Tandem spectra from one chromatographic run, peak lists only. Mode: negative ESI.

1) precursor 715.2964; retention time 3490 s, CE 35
strong (>30%): 509.4608 510.5216 511.6078 517.3953 529.4338 643.3831 671.1624 685.4174 696.4947 697.4182

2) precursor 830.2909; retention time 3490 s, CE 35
strong (>30%): 506.1302 780.3670 798.1982 812.3423
medium (5-30%): 488.2875 669.3041 701.3769 714.2731 786.4169 794.2509

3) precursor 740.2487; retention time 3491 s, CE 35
strong (>30%): 698.2898 724.2105
medium (5-30%): 308.1026 309.1867 624.3335 641.2385 642.3790 680.3222 706.2520 723.2088

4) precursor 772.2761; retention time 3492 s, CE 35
strong (>30%): 640.3640 654.3431 672.3101 740.3345
medium (5-30%): 308.1576 534.3417 578.3138 622.3503 736.2348 754.1768

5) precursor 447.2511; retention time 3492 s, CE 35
strong (>30%): 279.2770
weak (<5%): 243.1156

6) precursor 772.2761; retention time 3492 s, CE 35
strong (>30%): 623.3743 641.3110 655.3893 673.4376 697.3046 741.1422 755.3566
medium (5-30%): 308.1710 405.3270 672.3325

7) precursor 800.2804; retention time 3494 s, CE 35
strong (>30%): 488.2959 506.2200 542.1728 782.3569
medium (5-30%): 254.1460 419.2072 444.3118 470.1686 671.3972 764.2997

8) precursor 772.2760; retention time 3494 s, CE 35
strong (>30%): 640.3421 654.2491 672.3629 740.3388 754.4756
medium (5-30%): 308.2423 622.2476 636.3470 710.3630 736.3541

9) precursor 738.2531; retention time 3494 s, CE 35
strong (>30%): 306.0433 620.4083 638.4084 720.2429
medium (5-30%): 518.1058 562.0291 676.1470 694.3107 702.2055 708.3583

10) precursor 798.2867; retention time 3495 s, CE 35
strong (>30%): 488.2045 504.2185 506.2230 540.2557 754.3287 780.2385
medium (5-30%): 254.1579 452.3372 486.1619 669.2833

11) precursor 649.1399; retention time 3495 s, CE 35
strong (>30%): 605.3420
medium (5-30%): 467.4101 513.2975 526.1303 550.0729 602.8404 604.1600 611.5292 630.3213 631.1844

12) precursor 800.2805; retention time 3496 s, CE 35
strong (>30%): 488.1895 506.2029 782.4086
medium (5-30%): 419.2600 444.2461 470.3329 542.1943 671.3767 764.3486 781.6395

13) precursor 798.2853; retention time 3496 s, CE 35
strong (>30%): 488.2670 504.2357 506.2448 540.3079 780.2333
medium (5-30%): 323.2345 470.1682 486.2891 644.3595 754.3832

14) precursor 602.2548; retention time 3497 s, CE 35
strong (>30%): 308.1427
medium (5-30%): 272.1816 290.0942 584.1307
weak (<5%): 209.9659 253.9200 337.1473 507.2127 564.4402 585.4391

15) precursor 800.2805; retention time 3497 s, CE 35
strong (>30%): 488.1397 489.1674 506.2374 507.2417 508.2383 543.2245 783.3345 784.3641
medium (5-30%): 490.3195 542.2264

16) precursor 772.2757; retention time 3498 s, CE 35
strong (>30%): 638.3922
medium (5-30%): 308.1130 562.2363 624.2383 742.3245
weak (<5%): 315.1530 468.1110 606.2104 656.2667 756.2797

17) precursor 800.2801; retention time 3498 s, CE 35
strong (>30%): 488.1991 506.2631 542.2816 782.3680
medium (5-30%): 254.0784 444.2576 470.1721 646.3646 756.2840 764.3270

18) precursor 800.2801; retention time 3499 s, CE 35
strong (>30%): 488.2042 506.2114 542.1977 782.2737
medium (5-30%): 419.2682 444.2305 470.2574 671.2842 764.2784 783.3043

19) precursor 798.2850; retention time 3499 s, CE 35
strong (>30%): 488.3245 504.2189 506.3004 540.3089 780.3213
medium (5-30%): 442.3680 486.2787 644.2266 669.2434 754.4473

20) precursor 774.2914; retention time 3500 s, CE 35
strong (>30%): 638.3051
medium (5-30%): 308.1828 562.3496 624.2900 742.4493 756.3417
weak (<5%): 272.1098 315.2511 620.3904 641.1588

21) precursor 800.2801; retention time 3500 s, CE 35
strong (>30%): 488.1500 489.2123 490.1650 506.2421 507.2267 508.3141 543.2447 783.3217 784.3049
medium (5-30%): 542.1927

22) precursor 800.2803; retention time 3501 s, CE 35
strong (>30%): 488.1957 506.2124 542.1791 782.3222 783.2772
medium (5-30%): 419.2509 444.2695 470.2566 489.1683 507.3456

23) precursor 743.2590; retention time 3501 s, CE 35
strong (>30%): 405.2091
medium (5-30%): 351.2380 361.2438 369.2578 387.2177 449.2380 485.1537 698.4471 699.3678 725.3338

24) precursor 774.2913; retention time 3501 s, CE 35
strong (>30%): 638.2676
medium (5-30%): 308.0887 562.3795 624.3614
weak (<5%): 315.3295 620.3732 656.2613 673.4359 742.3107 756.1895

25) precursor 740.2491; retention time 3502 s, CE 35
strong (>30%): 308.0680 403.2689 405.2204 623.3284 641.3278 723.2585
medium (5-30%): 447.1812 449.2316 697.3950 705.3331

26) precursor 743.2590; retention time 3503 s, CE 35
strong (>30%): 405.1611
medium (5-30%): 240.0695 351.2020 361.1541 369.2705 387.2607 449.2310 485.1284 699.2890 725.3374

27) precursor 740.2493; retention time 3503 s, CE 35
strong (>30%): 308.1012 622.3004 640.3420 722.2228
medium (5-30%): 431.2935 564.1901 578.3509 696.1687 704.2707 710.2958

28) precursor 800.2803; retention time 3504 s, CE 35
strong (>30%): 488.2174 506.2070 542.1355 782.3374 783.3360
medium (5-30%): 419.1113 470.1935 489.2955 507.2771 764.3497

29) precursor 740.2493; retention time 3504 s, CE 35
strong (>30%): 308.0487 403.1682 405.3120 447.1932 449.1575 483.1217 641.3428 697.4263 723.2988
medium (5-30%): 623.3134

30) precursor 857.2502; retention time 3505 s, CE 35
strong (>30%): 813.2762
medium (5-30%): 702.5016
weak (<5%): 479.1370 600.2528 767.2462 775.4468 776.4640 821.3857 837.8737 839.0969

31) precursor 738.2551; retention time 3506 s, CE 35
strong (>30%): 308.1714 622.2785 640.3337 722.1981
medium (5-30%): 431.2920 467.1943 578.3018 696.2316 704.2720 710.2053

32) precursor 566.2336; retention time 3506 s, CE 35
strong (>30%): 272.1677 422.2285 548.2760
medium (5-30%): 254.1463 270.1296 308.1562 352.2464 486.3823 504.4371 522.1884

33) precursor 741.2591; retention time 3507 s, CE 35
strong (>30%): 403.2592 405.2391 449.3391 723.2635
medium (5-30%): 308.1285 369.2189 447.2047 483.2437 697.2630 705.4793

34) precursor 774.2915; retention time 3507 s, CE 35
strong (>30%): 638.4011 639.3293
medium (5-30%): 308.0705 309.2274 563.3047 606.9935 625.2910 729.5293 743.4030 757.2587

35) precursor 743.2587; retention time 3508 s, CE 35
strong (>30%): 405.2149 406.1724 449.1748
medium (5-30%): 361.2655 369.1499 387.1375 450.2269 485.1376 725.3473 726.3557

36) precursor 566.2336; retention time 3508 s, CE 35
strong (>30%): 272.1265 308.0864 422.2500 548.2957
medium (5-30%): 254.1218 270.1970 293.2834 352.1653 486.3181 530.3054

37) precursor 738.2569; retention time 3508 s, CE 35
strong (>30%): 308.1760 622.3912 722.3896
medium (5-30%): 431.2845 640.3729 680.1531 696.3682 704.3036 710.1811 721.6185

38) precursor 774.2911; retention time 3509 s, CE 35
strong (>30%): 638.4207 639.4162
medium (5-30%): 308.1917 309.1978 562.2221 563.2958 624.4843 625.3179 743.3950 757.3627

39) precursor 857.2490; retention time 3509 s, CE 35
strong (>30%): 813.3071
medium (5-30%): 767.2582
weak (<5%): 279.1322 561.2533 671.6054 723.0626 750.1097 763.6568 771.4452 839.3212

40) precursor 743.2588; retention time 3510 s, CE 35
strong (>30%): 405.2252 406.2758 449.1685 450.1403
medium (5-30%): 369.2941 387.1755 388.2648 485.2256 486.2300 726.3130

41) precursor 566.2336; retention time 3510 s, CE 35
strong (>30%): 272.1218 308.1433 422.3470 548.2811
medium (5-30%): 254.1643 270.1756 293.3499 486.2593 504.4203 530.2783

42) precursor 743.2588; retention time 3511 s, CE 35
strong (>30%): 405.1586 406.2083 407.3049 450.2440 701.4070
medium (5-30%): 449.2397 451.1848 485.1785 486.2787 727.2431

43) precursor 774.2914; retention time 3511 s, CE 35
strong (>30%): 638.2607 639.2244
medium (5-30%): 308.1660 309.0913 315.3204 562.1146 563.3867 607.2665 625.2842 742.9748

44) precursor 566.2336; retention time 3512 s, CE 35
strong (>30%): 272.1801 422.2921 423.3596 531.3259 549.2171
medium (5-30%): 273.1425 308.3261 309.1913 487.3713 523.2071

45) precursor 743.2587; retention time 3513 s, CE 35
strong (>30%): 405.1626 406.1697 449.1951
medium (5-30%): 361.1691 369.2262 387.1643 450.2118 485.0800 725.3412 726.2280

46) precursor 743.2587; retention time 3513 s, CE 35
strong (>30%): 405.2490 406.2369 407.3285 701.3677
medium (5-30%): 369.2857 449.1796 450.1667 451.2349 485.1583 727.3085

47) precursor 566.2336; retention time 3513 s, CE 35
strong (>30%): 272.2117 422.3314 423.3252 549.3535
medium (5-30%): 270.1122 273.2821 308.1578 487.4340 505.3491 523.3725

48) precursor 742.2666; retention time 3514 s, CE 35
strong (>30%): 403.1896 405.2047 447.1658 449.1981 723.2608
medium (5-30%): 369.2522 385.2307 404.3541 406.1605 483.1967

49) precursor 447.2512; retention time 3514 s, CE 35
strong (>30%): 279.2775
medium (5-30%): 243.0109
weak (<5%): 167.0453

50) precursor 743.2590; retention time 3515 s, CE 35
strong (>30%): 405.1652 406.1782 407.2836 450.1913 701.4927 727.2430
medium (5-30%): 362.0854 449.2234 451.2769 486.2804

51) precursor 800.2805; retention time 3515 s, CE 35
strong (>30%): 377.1964 488.2131 489.1823 506.1940 507.3121 508.2863 543.1594 748.2589 783.2181 784.3268

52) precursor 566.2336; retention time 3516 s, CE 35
strong (>30%): 272.1356 422.3802 423.3325 487.3643 523.2846 549.3109
medium (5-30%): 270.1550 308.1389 531.2853 548.3897

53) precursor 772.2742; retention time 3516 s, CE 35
strong (>30%): 308.1201 598.3506 740.1722 754.4486
medium (5-30%): 596.3278 636.2646 640.2278 654.2355 672.3764 736.2226

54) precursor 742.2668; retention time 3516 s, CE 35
strong (>30%): 403.2964 404.2869 405.2290 447.2151 449.1785 723.1985
medium (5-30%): 369.2877 406.2472 483.1868 724.3273

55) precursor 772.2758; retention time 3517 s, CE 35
strong (>30%): 308.1829 598.3632 654.2311 672.4036 736.3250 740.2371 754.1982
medium (5-30%): 463.2944 596.2094 636.3477

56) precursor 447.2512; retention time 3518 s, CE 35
strong (>30%): 279.2662
medium (5-30%): 243.0343
weak (<5%): 166.9697 184.9747

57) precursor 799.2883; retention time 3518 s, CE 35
strong (>30%): 375.1982 377.1753 488.1829 504.2676 506.2404 540.2487 669.2005 780.2980
medium (5-30%): 486.1937 781.4033

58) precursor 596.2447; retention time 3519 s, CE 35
strong (>30%): 254.1868 272.1678
medium (5-30%): 210.0525 323.1542 467.2585 514.0624 564.3767 578.3414
weak (<5%): 179.0163 551.9701

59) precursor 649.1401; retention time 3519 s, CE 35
strong (>30%): 605.2728
medium (5-30%): 399.2268 417.1483 567.1411 587.2649 604.6498 630.3853 631.4529
weak (<5%): 254.1234 271.9765

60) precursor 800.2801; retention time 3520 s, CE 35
strong (>30%): 377.1458 488.2096 506.2637 542.2126 782.4008
medium (5-30%): 452.1415 470.2296 746.3806 764.2942 781.7768

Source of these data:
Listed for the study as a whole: Petroselinum crispum, blank sample
MS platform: LTQ-FT (Thermo Fisher Scientific)
Run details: tissue: root; organism: Petroselinum crispum; cultivar: Paramount; treatment: cultivation shelf grown, 34S labeled
Dataset: LC-MS analysis of parsley
